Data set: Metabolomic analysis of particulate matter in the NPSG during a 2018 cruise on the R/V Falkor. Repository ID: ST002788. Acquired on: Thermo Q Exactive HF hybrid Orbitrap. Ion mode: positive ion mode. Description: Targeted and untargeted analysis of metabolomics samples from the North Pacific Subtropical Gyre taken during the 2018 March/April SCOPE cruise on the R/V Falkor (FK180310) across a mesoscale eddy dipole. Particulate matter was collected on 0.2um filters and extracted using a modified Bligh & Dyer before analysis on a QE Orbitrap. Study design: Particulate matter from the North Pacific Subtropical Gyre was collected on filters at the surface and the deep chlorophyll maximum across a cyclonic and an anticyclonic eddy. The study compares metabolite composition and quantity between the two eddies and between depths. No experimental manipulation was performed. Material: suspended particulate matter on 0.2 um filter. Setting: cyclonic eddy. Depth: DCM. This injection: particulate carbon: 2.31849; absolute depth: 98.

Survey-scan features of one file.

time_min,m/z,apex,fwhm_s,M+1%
4.70,135.102,6.0e4,16,-
4.72,212.140,6.7e4,16,-
4.72,278.211,6.2e4,7,-
4.72,142.086,5.8e4,23,-
4.72,112.087,5.4e4,15,-
4.72,102.067,5.1e4,15,-
4.78,164.107,4.9e4,12,-
4.79,159.028,2.0e5,19,-
4.79,339.142,5.3e4,11,-
4.81,123.117,2.6e5,421,-
4.81,187.108,1.4e5,16,-
4.81,165.062,8.8e4,45,-
4.81,221.154,6.9e4,8,-
4.81,204.079,6.0e4,11,-
4.81,309.168,5.6e4,10,-
4.81,239.089,5.5e4,6,-
4.81,256.154,5.5e4,14,-
4.81,251.985,5.4e4,6,-
4.82,228.098,1.3e5,16,-
4.82,173.117,5.9e4,8,-
4.82,143.107,5.7e4,6,-
4.82,103.087,5.4e4,32,-
4.82,119.069,5.3e4,5,-
4.85,182.077,6.0e4,21,-
4.85,283.282,5.6e4,25,-
4.89,141.054,5.5e4,26,-
4.90,149.060,5.6e4,9,-
4.92,73.532,6.6e4,18,-
4.92,134.118,6.3e4,19,-
4.92,71.050,5.5e4,5,-
4.92,420.223,5.0e4,8,-
4.93,100.025,7.9e4,125,-
4.93,150.077,7.7e4,16,-
4.93,216.123,6.4e4,92,-
4.93,297.049,6.1e4,7,-
4.93,161.132,6.0e4,25,-
4.93,292.212,5.7e4,11,-
4.93,290.269,4.6e4,7,-
4.95,313.143,5.9e4,22,-
4.95,221.154,5.9e4,8,-
4.95,142.086,5.8e4,9,-
4.95,363.221,5.5e4,4,-
4.95,340.196,4.9e4,6,-
4.96,145.105,2.3e5,18,-
4.96,96.089,6.2e4,21,-
4.99,90.055,5.4e4,14,-
5.07,206.139,2.1e5,26,-
5.07,357.152,5.1e4,5,-
5.08,281.174,7.1e4,23,-
5.08,227.091,6.0e4,10,-
5.08,218.102,5.3e4,6,-
5.10,135.102,6.4e4,15,-
5.10,118.123,6.2e4,31,-
5.10,278.211,6.1e4,21,-
5.10,393.231,5.6e4,5,-
5.10,235.133,5.4e4,6,-
5.11,151.148,8.6e4,209,-
5.11,143.070,7.8e4,50,-
5.13,78.081,1.1e5,16,-
5.13,406.207,4.9e4,5,-
5.14,401.215,5.9e4,9,-
5.14,336.326,5.2e4,6,-
5.16,494.296,7.2e4,14,-
5.16,96.089,5.8e4,6,-
5.16,362.181,5.8e4,10,-
5.17,77.073,1.7e5,17,-
5.17,271.154,1.7e5,412,-
5.17,429.004,1.5e5,18,-
5.17,322.222,8.4e4,12,-
5.17,196.116,8.3e4,21,-
5.17,431.003,8.2e4,9,-
5.17,292.212,7.2e4,13,-
5.17,105.045,6.6e4,10,-
5.17,339.142,6.6e4,30,-
5.17,207.170,6.3e4,7,-
5.17,265.143,6.2e4,45,-
5.17,232.118,6.1e4,16,-
5.17,297.049,5.8e4,18,-
5.19,326.056,3.0e5,18,-
5.19,381.189,6.6e4,7,-
5.19,256.154,5.9e4,12,-
5.19,309.131,5.7e4,5,-
5.19,323.186,5.4e4,9,-
5.20,384.109,2.6e5,22,-
5.20,281.137,8.8e4,105,-
5.20,197.122,8.2e4,15,-
5.20,414.989,7.5e4,24,-
5.20,394.207,6.3e4,27,-
5.20,309.168,5.5e4,18,-
5.20,278.196,5.2e4,5,-
5.22,240.123,7.1e4,6,-
5.22,221.154,6.7e4,11,-
5.22,113.071,6.6e4,13,-
5.25,396.223,7.8e4,180,-
5.26,216.123,6.5e4,17,-
5.26,141.054,5.4e4,19,-
5.26,251.985,5.2e4,22,-
5.28,418.243,1.3e5,332,-
5.28,214.144,1.3e5,409,-
5.28,354.212,7.1e4,9,-
